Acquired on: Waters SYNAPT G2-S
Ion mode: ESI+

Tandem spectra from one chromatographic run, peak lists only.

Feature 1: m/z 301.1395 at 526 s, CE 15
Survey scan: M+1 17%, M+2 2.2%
M/Z: 53.933, 114.090, 141.846, 163.039, 163.083, 175.164, 176.809, 178.782, 188.877, 293.108
intensity: 73, 80, 100, 97, 75, 73, 83, 83, 80, 73

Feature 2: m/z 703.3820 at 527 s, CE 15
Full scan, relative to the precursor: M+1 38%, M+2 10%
M/Z: 112.990, 184.076, 185.077, 433.739, 444.051, 479.132, 517.460, 522.339, 615.568, 703.379
intensity: 20, 42, 16, 19, 21, 21, 16, 18, 19, 100

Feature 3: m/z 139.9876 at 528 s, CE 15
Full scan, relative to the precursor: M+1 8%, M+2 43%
M/Z: 98.959, 100.955, 115.054, 128.157
intensity: 98, 63, 100, 47

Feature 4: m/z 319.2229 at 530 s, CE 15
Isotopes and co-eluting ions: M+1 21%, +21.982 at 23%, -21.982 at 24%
M/Z: 107.074, 175.149, 182.134, 191.143, 193.120, 205.940, 218.083, 239.133, 262.137, 319.226
intensity: 58, 54, 73, 94, 67, 65, 77, 44, 75, 100

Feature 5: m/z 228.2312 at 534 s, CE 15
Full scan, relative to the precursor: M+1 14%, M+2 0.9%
M/Z: 53.044, 83.091, 100.958, 103.890, 105.046, 135.936, 156.826, 160.103, 220.190, 228.233
intensity: 32, 31, 64, 45, 31, 38, 63, 51, 32, 100

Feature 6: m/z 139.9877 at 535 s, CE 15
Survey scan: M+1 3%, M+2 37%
M/Z: 65.805, 81.037, 91.935, 98.962, 137.621
intensity: 35, 40, 100, 100, 76

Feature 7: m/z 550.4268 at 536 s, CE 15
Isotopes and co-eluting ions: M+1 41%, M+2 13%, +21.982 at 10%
M/Z: 149.045, 155.067, 177.077, 187.057, 331.171, 400.323, 418.325, 418.336, 419.332, 550.425
intensity: 49, 30, 58, 80, 35, 98, 41, 66, 44, 100

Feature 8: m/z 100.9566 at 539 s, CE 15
M/Z: 66.159
intensity: 100

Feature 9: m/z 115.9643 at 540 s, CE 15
M/Z: 116.051
intensity: 100

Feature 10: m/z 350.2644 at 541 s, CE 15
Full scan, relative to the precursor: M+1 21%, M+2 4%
M/Z: 68.878, 69.923, 81.919, 127.047, 285.061, 299.213, 304.263, 305.262, 341.421, 343.097
intensity: 46, 44, 57, 56, 63, 48, 100, 66, 60, 43

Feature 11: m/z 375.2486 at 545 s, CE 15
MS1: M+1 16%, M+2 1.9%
M/Z: 139.118, 185.008, 233.022, 234.053, 248.969, 249.110, 314.181, 333.146, 375.245, 375.254
intensity: 37, 100, 51, 52, 39, 70, 51, 55, 79, 93

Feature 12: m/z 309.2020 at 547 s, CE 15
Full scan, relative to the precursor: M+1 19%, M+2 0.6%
M/Z: 74.048, 105.071, 112.987, 122.973, 136.968, 151.190, 156.980, 197.010, 200.016, 293.087
intensity: 42, 64, 47, 100, 47, 65, 60, 35, 42, 50
